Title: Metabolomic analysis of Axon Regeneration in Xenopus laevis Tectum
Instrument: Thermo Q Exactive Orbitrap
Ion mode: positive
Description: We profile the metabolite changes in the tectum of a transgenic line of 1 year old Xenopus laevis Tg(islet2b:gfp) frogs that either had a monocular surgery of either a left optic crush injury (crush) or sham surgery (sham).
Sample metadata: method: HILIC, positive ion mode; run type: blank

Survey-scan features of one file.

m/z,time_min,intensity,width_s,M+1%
342.3348,2.55,6.1e4,5,-
155.1536,2.55,6.1e4,4,-
283.1737,2.55,6.0e4,4,-
371.0904,2.55,6.0e4,4,-
509.2850,2.55,5.7e4,4,24
302.2828,2.55,5.7e4,4,-
449.2849,2.55,5.6e4,4,22
685.3888,2.55,5.5e4,3,45
228.2311,2.55,5.4e4,6,-
301.0736,2.55,5.4e4,3,-
254.2829,2.55,5.3e4,3,-
174.1481,2.55,5.1e4,5,-
719.3497,2.55,5.1e4,3,-
117.1020,2.55,5.1e4,5,-
527.2720,2.55,5.0e4,5,-
374.3397,2.55,5.0e4,7,23
200.1999,2.55,4.9e4,5,-
116.1431,2.55,4.9e4,5,-
312.3609,2.55,4.7e4,7,-
537.3373,2.55,4.7e4,10,-
497.2331,2.55,4.6e4,4,-
543.2457,2.55,4.6e4,4,-
150.1271,2.55,4.4e4,3,-
188.1636,2.55,4.4e4,5,-
240.9659,2.55,4.4e4,4,-
280.2986,2.55,4.4e4,5,-
140.0676,2.55,4.4e4,5,-
108.0807,2.55,4.3e4,5,-
432.2784,2.59,2.4e5,12,-
87.0919,2.59,7.4e4,4,-
324.1495,2.62,3.9e5,3,23
240.1794,2.62,1.9e5,7,-
308.2417,2.62,1.2e5,6,-
296.2417,2.62,9.4e4,3,-
250.2001,2.62,8.5e4,4,-
336.2726,2.62,5.5e4,7,-
348.3243,2.70,4.9e5,3,-
118.0860,2.70,4.9e5,8,-
321.1293,2.70,4.8e5,3,17
144.9815,2.70,4.8e5,3,-
537.3370,2.70,4.7e5,3,30
114.1275,2.70,4.6e5,3,-
101.1073,2.70,4.6e5,3,-
331.2073,2.70,4.4e5,3,-
338.2591,2.70,4.3e5,3,18
127.1225,2.70,4.3e5,3,-
121.9740,2.70,4.2e5,3,-
675.3239,2.70,4.2e5,5,-
102.0550,2.70,4.2e5,3,-
437.2335,2.70,4.2e5,3,18
195.1483,2.70,4.2e5,3,15
527.2721,2.70,4.1e5,3,-
308.2416,2.70,4.1e5,3,-
685.3892,2.70,4.0e5,3,-
334.3359,2.70,3.8e5,3,-
94.0652,2.70,3.8e5,5,-
277.1036,2.70,3.7e5,3,-
91.0542,2.70,3.7e5,3,-
374.3397,2.70,3.7e5,3,23
708.4856,2.70,3.7e5,3,40
153.1379,2.70,3.6e5,3,-
543.2456,2.70,3.5e5,3,-
497.2332,2.70,3.5e5,3,-
160.1325,2.70,3.5e5,3,-
271.2731,2.70,3.4e5,3,20
581.3632,2.70,3.4e5,3,29
444.3296,2.70,3.3e5,3,29
330.3136,2.70,3.3e5,3,-
299.3044,2.70,3.3e5,3,-
520.3301,2.70,3.3e5,3,-
313.1968,2.70,3.3e5,3,22
270.3141,2.70,3.2e5,3,-
119.1176,2.70,3.2e5,3,-
719.3499,2.70,3.2e5,3,-
571.2979,2.70,3.2e5,3,-
129.1381,2.70,3.2e5,3,-
483.2458,2.70,3.1e5,3,-
342.3349,2.70,3.1e5,3,-
449.2850,2.70,3.1e5,3,-
312.3609,2.70,3.1e5,3,-
509.2849,2.70,3.0e5,3,-
114.1105,2.70,3.0e5,3,-
155.1171,2.70,3.0e5,3,-
371.0903,2.70,2.9e5,3,-
541.2594,2.70,2.9e5,4,-
158.1532,2.70,2.8e5,3,-
478.2906,2.70,2.8e5,3,-
372.2572,2.70,2.8e5,3,-
172.1687,2.70,2.7e5,3,-
481.2595,2.70,2.7e5,3,-
729.4148,2.70,2.7e5,3,-
108.0807,2.70,2.6e5,3,-
625.3892,2.70,2.5e5,3,-
615.3239,2.70,2.5e5,3,-
742.4465,2.70,2.5e5,3,35
302.2828,2.70,2.5e5,3,-
188.1636,2.70,2.5e5,5,-
280.2985,2.70,2.4e5,3,-
212.1482,2.70,2.4e5,5,-
258.2777,2.70,2.3e5,3,-
752.5118,2.70,2.3e5,3,36
71.0818,2.70,2.2e5,3,-
254.2829,2.70,2.2e5,3,-
251.1841,2.70,2.1e5,3,-
472.3608,2.70,2.1e5,3,43
763.3758,2.70,2.1e5,5,-
122.0961,2.70,2.0e5,3,-
155.1438,2.70,2.0e5,3,-
298.3450,2.70,2.0e5,3,-
146.9796,2.70,2.0e5,3,-
228.2311,2.70,1.9e5,3,-
200.1999,2.70,1.9e5,3,-
669.4151,2.70,1.9e5,4,-
186.1843,2.70,1.9e5,3,-
336.2726,2.70,1.9e5,3,-
144.1377,2.70,1.9e5,3,-
272.2933,2.70,1.9e5,3,-
786.4728,2.70,1.8e5,3,-
195.1219,2.70,1.8e5,9,-
405.0511,2.70,1.8e5,3,-
155.1535,2.70,1.8e5,3,-
387.0852,2.70,1.8e5,3,-
499.2195,2.70,1.8e5,5,-
400.3037,2.70,1.8e5,3,-
132.0027,2.70,1.7e5,3,-
284.4572,2.70,1.7e5,4,-
239.1477,2.70,1.7e5,3,-
416.2833,2.70,1.7e5,3,-
242.2465,2.70,1.7e5,3,-
284.3402,2.70,1.6e5,3,-
172.9790,2.70,1.6e5,3,-
116.1431,2.70,1.6e5,3,-
174.1481,2.70,1.6e5,3,-
169.1691,2.70,1.6e5,4,-
659.3495,2.70,1.6e5,4,-
340.3919,2.70,1.6e5,3,-
564.3562,2.70,1.6e5,3,-
465.2590,2.70,1.6e5,3,-
202.1792,2.70,1.5e5,3,-
284.3475,2.70,1.5e5,5,-
434.2645,2.70,1.5e5,3,-
90.9768,2.70,1.5e5,3,-
150.1271,2.70,1.5e5,3,-
75.0938,2.70,1.5e5,3,-
85.0763,2.70,1.5e5,5,-
378.1961,2.70,1.4e5,5,-
332.2697,2.70,1.4e5,3,-
334.2854,2.70,1.4e5,3,-
316.3195,2.70,1.4e5,3,-
506.3218,2.70,1.4e5,4,46
90.0915,2.70,1.4e5,3,-
128.1430,2.70,1.4e5,3,-
214.2156,2.70,1.4e5,4,-
516.3871,2.70,1.4e5,4,-
284.3804,2.70,1.3e5,4,-
183.1484,2.70,1.3e5,3,-
550.6258,2.70,1.3e5,3,-
148.0961,2.70,1.3e5,5,-
208.1799,2.70,1.3e5,5,-
525.2856,2.70,1.3e5,4,-
91.0534,2.70,1.3e5,3,-
162.1269,2.70,1.3e5,4,-
495.0880,2.70,1.2e5,4,-
200.2363,2.70,1.2e5,3,-
230.2467,2.70,1.2e5,3,-
340.3558,2.70,1.2e5,3,-
286.2723,2.70,1.2e5,4,-
268.2103,2.70,1.2e5,5,-
115.1227,2.70,1.2e5,3,-
123.9711,2.70,1.2e5,6,-
119.0851,2.70,1.2e5,5,-
186.9944,2.70,1.2e5,5,-
117.1020,2.70,1.2e5,3,-
321.2194,2.70,1.2e5,3,-
560.4127,2.70,1.1e5,5,-
303.1401,2.70,1.1e5,5,-
529.2689,2.70,1.1e5,5,-
240.9659,2.70,1.1e5,3,-
405.2592,2.70,1.1e5,3,-
174.1845,2.70,1.1e5,3,-
134.0958,2.70,1.1e5,3,-
99.0917,2.70,1.1e5,5,-
342.2103,2.70,1.1e5,4,-
276.2675,2.70,1.0e5,3,-
136.1115,2.70,1.0e5,3,-
176.1425,2.70,1.0e5,4,-
212.1999,2.70,1.0e5,3,-
480.2877,2.70,1.0e5,3,-
428.3349,2.70,1.0e5,3,-
165.1379,2.70,1.0e5,4,-
328.3191,2.70,9.9e4,3,-
283.1735,2.70,9.9e4,3,-
796.5376,2.70,9.8e4,3,-
347.1657,2.70,9.6e4,6,-
130.1222,2.70,9.5e4,3,-
376.3554,2.70,9.5e4,3,-
301.0735,2.70,9.5e4,4,-
394.3212,2.70,9.5e4,3,-
439.2198,2.70,9.5e4,4,-
138.0907,2.70,9.5e4,3,-
284.2934,2.70,9.4e4,4,-
120.0805,2.70,9.4e4,5,-
106.0862,2.70,9.0e4,8,-
840.5641,2.70,8.9e4,5,-
462.2955,2.70,8.8e4,4,-
284.2568,2.70,8.7e4,5,-
511.0833,2.70,8.7e4,5,-
391.1913,2.70,8.6e4,3,-
386.2366,2.70,8.5e4,3,-
169.1327,2.70,8.5e4,3,-
479.0929,2.70,8.4e4,4,-
181.1326,2.70,8.4e4,4,-
389.2488,2.70,8.3e4,3,-
425.2849,2.70,8.3e4,3,-
178.1218,2.70,8.3e4,4,-
106.0650,2.70,8.1e4,7,-
550.3481,2.70,8.1e4,5,-
255.1554,2.70,7.9e4,10,-
143.1173,2.70,7.8e4,3,-
460.3091,2.70,7.7e4,6,-
129.1018,2.70,7.7e4,3,-
183.1614,2.70,7.7e4,5,-
72.0812,2.70,7.6e4,3,-
157.1693,2.70,7.6e4,3,-
291.2143,2.70,7.6e4,3,-
332.3189,2.70,7.6e4,3,-
190.1581,2.70,7.4e4,3,-
298.1838,2.70,7.4e4,3,-
126.1274,2.70,7.3e4,5,-
512.4133,2.70,7.2e4,3,-
181.1690,2.70,7.0e4,3,-
71.0858,2.70,6.9e4,4,-
362.3032,2.70,6.9e4,2,-
286.3090,2.70,6.9e4,3,-
272.2570,2.70,6.7e4,3,-
347.1287,2.70,6.7e4,4,-
158.9633,2.70,6.7e4,4,-
124.0753,2.70,6.5e4,5,-
608.3820,2.70,6.4e4,3,-
114.0660,2.70,6.4e4,3,-
177.1378,2.70,6.3e4,3,-
430.2624,2.70,6.3e4,6,-
354.2830,2.70,6.2e4,3,-
144.1012,2.70,6.2e4,4,-
159.1121,2.70,6.2e4,10,-
556.4393,2.70,6.2e4,3,-
250.2001,2.73,1.0e5,5,14
278.2314,2.73,4.8e4,4,-
240.1794,2.74,2.4e5,10,-
296.2417,2.74,1.1e5,10,-
81.0450,2.75,2.2e5,5,-
87.1000,2.75,1.7e5,4,-
82.0528,2.75,5.2e4,5,-
90.9768,2.79,9.8e4,4,-
206.1014,2.79,4.4e4,7,-
87.1000,2.85,2.3e5,6,-
103.0947,2.85,1.3e5,5,-
118.0860,2.89,4.0e5,3,4
273.1658,2.89,3.6e5,3,11
118.1223,2.89,3.5e5,3,-
261.1294,2.89,3.2e5,3,10
132.1013,2.89,3.0e5,3,-
203.1744,2.89,2.6e5,3,-
144.9815,2.89,2.3e5,3,-
284.3380,2.89,2.3e5,3,20
116.1067,2.89,2.0e5,3,-
195.1482,2.89,2.0e5,3,-
153.1379,2.89,1.8e5,3,-
127.1225,2.89,1.7e5,3,-
155.1171,2.89,1.6e5,3,-
195.1218,2.89,1.5e5,3,-
251.1840,2.89,1.4e5,3,11
119.1176,2.89,1.3e5,3,-
365.1552,2.89,1.3e5,3,-
312.2879,2.89,1.3e5,3,-
215.1243,2.89,1.3e5,3,-
90.9768,2.89,1.2e5,4,-
104.9922,2.89,1.2e5,4,-
158.1532,2.89,1.2e5,3,-
296.2930,2.89,1.2e5,3,25
193.1326,2.89,1.2e5,4,-
239.1476,2.89,1.1e5,3,-
146.9796,2.89,1.1e5,3,-
597.3365,2.89,1.0e5,3,-
321.1291,2.89,1.0e5,3,-
233.0774,2.89,1.0e5,3,-
155.1437,2.89,9.9e4,3,-
284.3404,2.89,9.9e4,3,-
409.1811,2.89,9.9e4,3,-
553.3106,2.89,9.7e4,3,-
160.1324,2.89,9.2e4,3,-
277.1035,2.89,9.1e4,3,-
453.2070,2.89,8.7e4,3,-
641.3627,2.89,8.5e4,3,-
291.2147,2.89,8.3e4,3,-
255.1553,2.89,7.9e4,3,-
631.2973,2.89,7.7e4,3,-
172.1687,2.89,7.5e4,3,-
587.2715,2.89,7.5e4,3,-
122.0960,2.89,7.5e4,3,-
302.2827,2.89,7.3e4,3,-
283.1736,2.89,7.3e4,3,-
144.1376,2.89,7.2e4,3,-
101.1073,2.89,7.2e4,7,-
121.9740,2.89,7.1e4,3,-
228.2311,2.89,7.1e4,3,-
172.9789,2.89,6.4e4,4,-
330.3135,2.89,5.8e4,3,-
509.2848,2.89,5.6e4,3,-
126.1103,2.89,5.5e4,4,-
150.1270,2.89,5.2e4,3,-
685.3886,2.89,5.2e4,3,-
543.2456,2.89,5.0e4,4,-
186.1843,2.89,5.0e4,3,-
173.0776,2.89,4.9e4,4,-
342.3349,2.89,4.8e4,3,-
254.2828,2.89,4.8e4,3,-
143.1173,2.89,4.6e4,3,-
165.1378,2.89,4.5e4,4,-
321.2193,2.89,4.5e4,3,-
719.3497,2.89,4.4e4,3,-
136.1114,2.89,4.3e4,3,-
174.1480,2.89,4.2e4,4,-
285.3244,2.89,4.2e4,3,-
272.2931,2.89,4.2e4,3,-
208.1169,2.90,2.1e5,4,-
101.1154,2.90,1.0e5,6,-
222.1689,2.90,9.2e4,18,-
233.1735,2.90,7.8e4,4,-
82.0528,2.90,5.8e4,6,-
210.1326,2.90,4.7e4,13,-
324.1496,2.96,4.5e5,3,19
263.0876,2.96,4.1e5,4,-
346.3087,2.96,4.0e5,3,-
217.1037,2.96,3.0e5,4,-
273.1659,2.96,2.7e5,4,16
318.2776,2.96,2.7e5,3,22
203.1745,2.96,2.6e5,3,-
326.3765,2.96,2.2e5,4,-
285.2887,2.96,2.1e5,3,-
195.1483,2.96,2.1e5,4,9
337.1447,2.96,2.0e5,3,-
348.3243,2.96,1.9e5,3,23
277.1127,2.96,1.7e5,3,-
242.2830,2.96,1.6e5,4,-
270.2779,2.96,1.5e5,3,-
132.1014,2.96,1.5e5,4,-
285.3267,2.96,1.4e5,3,22
372.2573,2.96,1.4e5,3,-
597.3371,2.96,1.3e5,3,26
84.0640,2.96,1.3e5,3,-
553.3110,2.96,1.2e5,4,29
313.1970,2.96,1.2e5,4,-
320.2931,2.96,1.2e5,3,28
365.1555,2.96,1.1e5,3,-
331.2074,2.96,1.1e5,3,-
409.1815,2.96,1.1e5,3,-
374.3398,2.96,1.1e5,3,-
312.2881,2.96,1.1e5,4,-
564.3562,2.96,1.1e5,3,-
215.1244,2.96,1.1e5,4,-
371.0904,2.96,1.1e5,3,-
537.3371,2.96,1.0e5,3,28
296.2932,2.96,1.0e5,4,-
453.2074,2.96,1.0e5,3,-
493.3111,2.96,9.8e4,3,41
91.0543,2.96,9.6e4,4,-
587.2720,2.96,9.4e4,3,42
321.1293,2.96,9.3e4,3,-
685.3892,2.96,9.1e4,4,-
416.2833,2.96,9.1e4,3,-
71.0819,2.96,8.9e4,3,-
631.2979,2.96,8.7e4,4,-
279.0829,2.96,8.5e4,3,-
330.3138,2.96,8.5e4,3,-
268.2104,2.96,8.5e4,4,-
641.3631,2.96,8.4e4,3,-
477.3077,2.96,8.3e4,3,-
752.5120,2.96,8.2e4,3,-
255.1554,2.96,8.0e4,3,-
509.2852,2.96,7.5e4,4,-
543.2459,2.96,7.4e4,3,-
228.2312,2.96,7.2e4,3,-
449.2852,2.96,7.2e4,3,-
497.2333,2.96,7.2e4,3,-
656.3915,2.96,6.7e4,3,-
612.3653,2.96,6.7e4,3,-
369.4266,2.96,6.6e4,3,-
483.2462,2.96,6.5e4,3,-
527.2722,2.96,6.3e4,3,-
316.3195,2.96,6.3e4,3,-
460.3094,2.96,6.2e4,3,-
277.1036,2.96,6.1e4,3,-
334.2854,2.96,6.0e4,3,-
516.3871,2.96,5.9e4,3,-
571.2981,2.96,5.8e4,4,-
350.1850,2.96,5.8e4,3,-
173.0777,2.96,5.7e4,3,-
254.2829,2.96,5.6e4,4,-
302.2830,2.96,5.6e4,3,-
